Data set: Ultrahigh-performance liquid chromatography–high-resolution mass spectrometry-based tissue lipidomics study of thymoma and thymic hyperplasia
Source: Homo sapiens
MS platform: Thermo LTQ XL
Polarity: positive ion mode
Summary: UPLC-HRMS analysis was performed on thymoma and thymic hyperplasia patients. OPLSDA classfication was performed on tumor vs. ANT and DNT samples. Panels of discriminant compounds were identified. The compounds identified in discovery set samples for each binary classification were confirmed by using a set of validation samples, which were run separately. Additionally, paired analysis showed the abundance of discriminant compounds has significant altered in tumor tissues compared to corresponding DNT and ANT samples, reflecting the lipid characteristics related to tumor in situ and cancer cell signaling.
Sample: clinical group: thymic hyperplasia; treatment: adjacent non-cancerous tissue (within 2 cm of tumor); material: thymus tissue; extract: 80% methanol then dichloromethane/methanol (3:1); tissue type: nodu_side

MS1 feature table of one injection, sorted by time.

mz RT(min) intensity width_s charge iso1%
744.499 10.25 3.7e3 10 - -
745.618 10.27 2.7e4 16 1 40
228.149 10.28 3.8e3 66 - -
839.632 10.30 9.4e3 23 - -
744.529 10.30 8.5e3 7 - -
109.075 10.30 4.8e3 28 - -
782.567 10.30 4.0e3 14 1 54
132.101 10.32 6.3e4 10 - -
274.274 10.32 3.2e4 281 - -
196.835 10.32 6.6e3 13 - -
198.716 10.32 3.4e3 11 - -
792.563 10.34 1.3e4 28 - -
460.267 10.34 8.7e3 130 - -
603.507 10.34 5.1e3 12 - -
824.613 10.37 7.5e3 17 - -
198.714 10.37 3.9e3 10 - -
812.581 10.39 3.6e3 6 - -
802.629 10.43 9.6e3 17 1 47
145.169 10.45 6.4e4 40 - -
132.101 10.45 6.2e4 10 - -
240.180 10.47 6.9e3 74 - -
196.832 10.47 6.0e3 11 - -
273.493 10.49 4.2e3 19 - -
771.634 10.49 4.0e3 19 - -
464.371 10.49 3.8e3 85 1 34
111.091 10.50 5.3e4 38 - -
796.604 10.50 5.9e3 11 1 46
628.548 10.50 3.8e3 77 - -
158.117 10.50 3.5e3 19 - -
816.572 10.52 4.2e3 30 - -
768.567 10.52 3.9e3 13 - -
586.538 10.54 6.3e3 17 1 46
723.596 10.54 4.9e3 26 1 33
778.571 10.54 4.5e3 19 1 62
720.621 10.54 3.7e3 14 1 43
835.614 10.54 3.6e3 43 - -
157.133 10.56 1.0e4 112 - -
720.609 10.56 4.4e3 14 - -
822.634 10.58 6.7e3 24 1 55
746.581 10.60 4.0e3 17 1 41
662.570 10.62 3.1e4 14 1 37
102.128 10.62 5.1e3 15 - -
634.538 10.63 1.6e4 16 1 34
754.572 10.65 1.6e4 14 1 39
196.835 10.65 6.0e3 20 - -
734.567 10.67 2.1e4 21 1 37
480.306 10.67 5.5e3 19 - -
502.291 10.69 9.7e3 17 1 23
102.126 10.69 5.2e3 23 - -
746.567 10.69 5.2e3 8 - -
810.597 10.71 8.5e3 17 - -
690.591 10.71 5.3e3 19 - -
660.555 10.75 5.5e4 13 1 31
612.554 10.75 4.0e4 18 1 28
596.562 10.75 3.3e3 9 - -
584.523 10.76 1.4e4 16 1 27
185.164 10.76 6.2e3 53 - -
770.599 10.76 4.4e3 27 - -
115.122 10.78 7.0e4 26 - -
689.589 10.78 3.2e4 17 - -
596.618 10.78 7.3e3 17 1 41
794.567 10.82 3.9e4 17 1 44
686.569 10.82 2.0e4 12 1 39
145.169 10.84 6.5e4 14 - -
524.538 10.84 7.0e3 13 1 34
159.149 10.84 6.1e3 64 - -
130.122 10.84 3.5e3 13 - -
115.122 10.86 6.8e4 13 - -
714.601 10.86 3.4e4 14 1 45
167.154 10.86 3.7e3 56 - -
531.349 10.87 6.1e3 66 - -
111.091 10.89 5.2e4 11 - -
688.602 10.89 5.5e3 19 - -
122.096 10.91 6.1e3 18 - -
145.169 10.93 6.7e4 4 - -
132.101 10.93 6.6e4 39 - -
801.616 10.93 7.6e3 19 - -
752.557 11.01 3.1e4 16 1 41
800.613 11.01 1.4e4 20 - -
702.540 11.01 9.1e3 16 1 40
114.110 11.01 4.7e3 69 - -
550.554 11.02 2.6e4 14 1 29
196.835 11.02 6.1e3 16 - -
864.644 11.02 3.4e3 17 - -
145.169 11.04 6.5e4 23 - -
195.122 11.04 1.3e4 276 - -
595.611 11.04 1.0e4 12 - -
194.117 11.04 4.0e3 27 - -
111.091 11.06 5.7e4 9 - -
115.122 11.08 6.8e4 7 - -
732.551 11.08 8.7e3 18 1 42
196.831 11.08 5.6e3 15 - -
294.981 11.08 4.9e3 51 - -
143.154 11.16 1.3e4 67 - -
141.138 11.18 9.9e3 97 - -
782.566 11.18 3.9e3 23 - -
175.163 11.19 5.1e3 68 - -
631.467 11.21 4.7e3 16 1 46
111.091 11.25 6.0e4 25 - -
478.291 11.25 1.3e4 19 - -
663.474 11.25 4.4e3 17 1 37
615.493 11.27 1.1e4 16 1 40
724.606 11.27 6.9e3 12 1 50
132.101 11.29 6.2e4 13 - -
636.523 11.34 3.6e3 17 - -
601.509 11.36 3.9e3 9 1 54
636.529 11.40 4.9e3 15 - -
664.558 11.40 4.5e3 16 - -
118.086 11.42 7.1e4 13 - -
689.490 11.42 4.8e3 15 - -
689.610 11.42 3.5e3 21 - -
641.509 11.44 1.8e4 18 1 38
704.556 11.44 7.2e3 20 1 46
823.469 11.46 4.3e3 13 - -
145.169 11.48 6.3e4 8 - -
688.606 11.48 8.2e3 22 - -
657.483 11.48 7.4e3 17 - -
692.616 11.48 4.5e3 17 - -
660.575 11.48 3.5e3 23 - -
638.558 11.51 1.8e4 14 - -
754.572 11.51 1.2e4 17 1 47
636.579 11.51 6.1e3 7 1 31
198.708 11.51 3.7e3 10 - -
664.614 11.53 5.5e3 7 1 54
780.587 11.55 7.3e3 17 1 55
728.557 11.59 2.6e4 16 1 33
196.834 11.62 6.3e3 14 - -
762.644 11.64 4.1e3 9 1 42
762.536 11.64 3.7e3 21 - -
566.549 11.66 6.4e4 15 1 31
273.493 11.68 4.2e3 15 - -
198.703 11.68 3.7e3 14 - -
190.652 11.68 3.4e3 21 - -
611.606 11.70 1.8e4 17 1 39
762.567 11.71 1.1e4 18 1 55
784.580 11.71 7.0e3 17 1 54
198.700 11.71 3.5e3 11 - -
829.597 11.73 7.5e3 20 1 55
974.798 11.73 3.4e3 16 - -
763.627 11.75 6.5e3 17 - -
864.644 11.77 9.2e3 19 1 52
781.616 11.79 4.3e3 18 - -
878.565 11.79 4.2e3 17 - -
118.086 11.80 7.3e4 17 - -
788.574 11.80 1.1e4 17 1 33
789.596 11.80 8.3e3 8 - -
759.677 11.80 4.9e3 16 1 36
788.545 11.82 5.7e3 17 1 46
762.675 11.82 3.5e3 4 - -
791.623 11.84 3.7e4 20 1 13
904.582 11.84 6.6e3 20 1 60
788.699 11.84 6.1e3 15 1 57
788.535 11.84 5.4e3 7 1 49
762.642 11.87 1.1e4 7 - -
798.603 11.87 3.4e3 9 - -
198.707 11.89 5.0e3 17 - -
197.156 11.89 4.7e3 24 - -
918.683 11.89 3.8e3 18 - -
788.708 11.91 4.5e3 21 - -
838.628 11.93 1.8e4 18 1 44
810.595 11.93 1.0e4 21 - -
196.827 11.93 7.1e3 17 - -
638.625 11.93 4.0e3 14 - -
788.654 11.95 2.0e4 12 1 55
592.564 11.95 1.8e4 15 1 34
788.523 11.95 5.6e3 10 - -
788.714 11.95 4.7e3 5 1 42
785.690 11.95 4.0e3 21 - -
788.678 11.96 6.8e3 19 - -
112.075 11.96 4.0e3 6 - -
798.632 11.96 3.8e3 22 - -
145.169 11.98 5.6e4 17 - -
637.622 11.98 7.6e3 18 - -
789.586 12.00 7.5e3 11 - -
788.688 12.00 7.2e3 23 - -
788.554 12.00 6.9e3 17 - -
789.661 12.00 4.7e3 26 - -
788.642 12.02 1.9e4 24 - -
855.613 12.02 4.3e3 16 - -
786.597 12.04 3.7e3 41 - -
122.096 12.05 5.2e3 87 - -
772.629 12.05 3.5e3 19 1 55
198.701 12.07 3.8e3 6 - -
734.603 12.11 5.6e3 21 - -
786.605 12.11 3.7e3 12 - -
578.585 12.13 2.3e4 16 1 31
196.830 12.13 5.9e3 27 - -
788.588 12.15 6.0e3 9 1 61
273.493 12.15 4.1e3 43 - -
115.122 12.16 6.1e4 11 - -
690.601 12.20 1.4e4 19 1 44
644.595 12.20 3.3e3 11 1 36
662.569 12.22 1.1e4 17 1 39
196.834 12.24 5.4e3 8 - -
594.580 12.26 2.3e4 17 1 29
145.169 12.28 6.6e4 21 - -
100.111 12.28 2.0e4 266 - -
139.122 12.30 2.8e4 144 - -
840.644 12.30 7.4e3 29 - -
132.101 12.39 6.2e4 15 - -
646.611 12.39 4.2e4 20 1 36
130.158 12.39 2.2e4 268 - -
114.091 12.39 1.1e4 150 - -
841.647 12.39 4.3e3 24 1 31
116.106 12.49 1.9e4 273 - -
186.043 12.51 1.1e4 283 - -
680.579 12.51 7.9e3 14 - -
652.584 12.53 3.7e3 21 - -
198.705 12.53 3.6e3 16 - -
132.138 12.53 3.3e3 42 - -
720.551 12.55 9.8e3 20 1 44
681.583 12.56 3.3e3 18 - -
111.091 12.60 5.5e4 7 1 4
822.598 12.60 4.3e3 20 - -
275.277 12.60 3.7e3 103 - -
610.622 12.66 8.4e3 18 1 43
565.564 12.70 3.6e3 14 - -
598.574 12.72 9.8e3 55 - -
791.624 12.72 7.0e3 22 1 44
776.613 12.72 5.7e3 29 1 57
746.536 12.72 4.0e3 13 1 48
111.091 12.74 5.2e4 14 - -
772.582 12.74 1.8e4 39 - -
768.548 12.74 8.3e3 19 1 38
796.581 12.74 8.1e3 21 1 44
118.122 12.74 3.7e3 41 - -
132.101 12.76 6.3e4 34 - -
114.110 12.76 5.5e3 121 - -
950.508 12.76 4.0e3 16 - -
862.535 12.76 3.9e3 19 1 58
384.934 12.78 8.9e3 134 - -
643.632 12.78 6.0e3 52 - -
756.632 12.79 1.3e4 15 1 57
599.578 12.81 3.6e3 45 - -
605.518 12.85 4.1e3 17 - -
186.148 12.85 3.9e3 39 - -
111.091 12.89 5.4e4 10 - -
125.070 12.89 4.2e3 74 - -
139.050 12.89 4.1e3 72 - -
272.937 12.93 4.3e3 121 - -
690.600 12.95 5.4e3 21 - -
706.595 12.95 5.1e3 54 1 42
808.662 12.95 3.4e3 20 1 37
773.585 12.97 8.5e3 40 - -
356.939 12.97 4.0e3 68 - -
812.614 12.99 5.8e3 18 1 52
196.829 12.99 5.2e3 28 - -
157.133 13.01 1.1e4 109 - -
265.008 13.01 8.5e3 145 - -
182.165 13.01 7.2e3 125 - -
146.172 13.01 3.5e3 10 - -
652.585 13.01 3.5e3 17 1 57
116.143 13.02 4.1e4 211 - -
267.982 13.02 1.2e4 251 - -
103.122 13.02 8.2e3 73 - -
150.112 13.02 6.5e3 116 - -
113.070 13.02 5.6e3 6 - -
156.149 13.04 6.0e3 48 - -
716.616 13.06 1.1e4 17 1 49
688.585 13.06 5.0e3 19 1 46
196.154 13.08 5.5e3 118 - -
125.107 13.10 2.4e4 273 - -
115.122 13.14 6.8e4 20 - -
132.101 13.14 6.0e4 15 - -
761.651 13.14 2.5e4 21 1 34
143.154 13.14 1.4e4 117 - -
151.096 13.14 7.3e3 83 - -
145.169 13.16 7.3e4 12 - -
184.180 13.16 1.5e4 122 - -
680.579 13.16 6.8e3 17 - -
131.117 13.16 4.6e3 22 - -
123.091 13.16 4.3e3 56 - -
117.138 13.18 2.8e4 272 - -
324.216 13.20 3.8e4 136 - -
196.825 13.20 4.4e3 6 - -
487.038 13.20 3.6e3 82 - -
111.091 13.24 5.3e4 7 - -
141.113 13.26 1.3e4 119 - -
813.681 13.28 6.5e3 26 1 51
187.126 13.28 6.0e3 103 - -
668.652 13.28 5.5e3 18 1 49
110.059 13.30 1.1e4 279 - -
831.691 13.30 9.7e3 30 - -
250.956 13.34 4.9e4 278 - -
732.611 13.34 9.1e3 21 1 48
196.831 13.35 5.0e3 13 - -
115.122 13.37 6.4e4 5 - -
832.695 13.37 4.7e3 23 1 34
145.169 13.43 6.8e4 24 - -
111.091 13.43 5.6e4 17 - -
786.251 13.43 4.4e4 16 1 58
104.106 13.43 2.2e4 141 - -
325.219 13.45 5.5e3 135 - -
132.101 13.47 6.1e4 15 - -
802.628 13.55 5.5e3 33 1 55
116.126 13.55 3.7e3 41 - -
196.824 13.57 4.6e3 3 - -
805.676 13.62 7.0e3 21 - -
118.086 13.66 7.5e4 14 - -
115.122 13.68 6.5e4 6 - -
374.361 13.70 4.9e3 135 1 21
145.169 13.72 6.3e4 42 - -
115.122 13.74 6.3e4 34 - -
168.123 13.74 8.3e3 153 - -
615.573 13.76 1.8e4 14 1 20
196.824 13.76 5.3e3 10 - -
614.570 13.82 7.4e4 14 - -
850.664 13.82 4.6e3 18 1 55
639.475 13.82 3.3e3 15 - -
330.336 13.84 2.5e4 276 - -
586.538 13.86 1.8e4 14 1 33
844.683 13.86 1.1e4 11 1 37
118.086 13.87 7.3e4 10 - -
662.570 13.87 6.1e4 10 1 29
782.602 13.87 1.4e4 12 1 54
402.392 13.87 3.6e3 28 - -
690.601 13.89 7.1e4 10 1 28
132.101 13.89 6.6e4 26 - -
530.345 13.89 1.9e4 134 - -
608.595 13.89 5.9e3 15 1 31
818.587 13.89 5.8e3 48 - -
824.649 13.89 5.7e3 13 - -
650.642 13.89 3.7e3 13 - -
774.635 13.91 4.5e4 13 1 35
762.598 13.91 2.0e4 13 1 46
792.668 13.91 1.2e4 22 - -
726.621 13.91 8.3e3 10 1 51
756.610 13.91 4.3e3 15 1 70
198.701 13.91 4.1e3 22 - -
688.584 13.91 3.7e3 9 1 43
358.367 13.93 2.7e4 275 - -
617.509 13.93 9.5e3 13 1 45
480.306 13.93 5.8e3 12 - -
665.490 13.93 5.2e3 13 1 44
633.483 13.93 3.5e3 14 - -
716.615 13.93 3.4e3 12 - -
803.659 13.95 5.8e3 15 1 51
799.469 13.95 3.4e3 8 - -
818.683 13.97 1.4e4 18 1 43
198.698 13.97 3.7e3 15 - -
825.653 13.97 3.5e3 15 - -
790.652 13.99 5.7e3 13 1 57
793.671 13.99 5.3e3 24 - -
876.680 14.00 9.3e3 12 1 45
776.641 14.00 4.3e3 21 - -
950.800 14.00 3.9e3 23 - -
502.314 14.00 3.9e3 52 - -
764.636 14.02 4.6e3 24 - -
691.506 14.02 4.5e3 10 1 63
643.524 14.04 1.3e4 10 1 32
531.348 14.04 6.0e3 140 - -
359.370 14.04 5.0e3 52 - -
431.382 14.04 3.6e3 49 - -
430.407 14.06 2.0e4 40 1 10
385.349 14.06 7.0e3 35 - -
196.827 14.06 6.9e3 29 - -
1134.784 14.06 5.3e3 9 1 54
922.767 14.06 4.2e3 13 1 70
659.498 14.06 3.9e3 16 1 55
552.569 14.06 3.4e3 11 1 54
634.611 14.08 3.8e4 10 1 35
730.572 14.09 1.3e4 11 1 41
760.582 14.09 5.4e3 17 - -
798.597 14.09 4.6e3 17 1 56
770.699 14.09 3.3e3 6 - -
765.640 14.09 3.3e3 19 - -
158.117 14.09 3.3e3 20 - -
516.424 14.11 2.2e4 29 - -
948.783 14.11 8.4e3 13 1 75
488.392 14.11 5.5e3 38 - -
457.434 14.11 3.9e3 121 - -
828.689 14.13 1.9e4 8 1 50
976.814 14.13 6.8e3 14 1 71
770.647 14.15 3.9e3 10 1 51
111.055 14.15 3.6e3 15 - -
668.652 14.15 3.4e3 30 - -
1108.769 14.17 1.6e4 10 1 67
464.371 14.17 5.2e3 61 1 49
1125.796 14.17 5.0e3 9 1 45
664.586 14.18 3.2e4 9 1 33
692.617 14.18 3.1e4 8 1 37
517.427 14.18 5.1e3 35 - -
544.455 14.20 1.8e4 29 - -
802.675 14.20 1.7e4 9 1 41
800.648 14.20 7.4e3 18 1 48
640.574 14.20 5.9e3 9 - -
852.680 14.22 5.1e3 15 1 58
706.571 14.24 6.2e3 9 1 41
675.674 14.24 4.1e3 7 - -
849.701 14.24 3.3e3 11 - -
716.638 14.26 3.7e4 8 1 36
688.606 14.26 1.3e4 8 1 50
630.616 14.26 6.8e3 9 1 45
814.747 14.26 3.9e3 15 - -
883.645 14.27 3.8e4 7 1 39
835.662 14.27 2.2e4 8 1 49
951.631 14.27 7.8e3 7 1 48
825.660 14.27 6.7e3 8 2 73
775.668 14.27 4.9e3 7 - -
975.801 14.27 3.4e3 16 - -
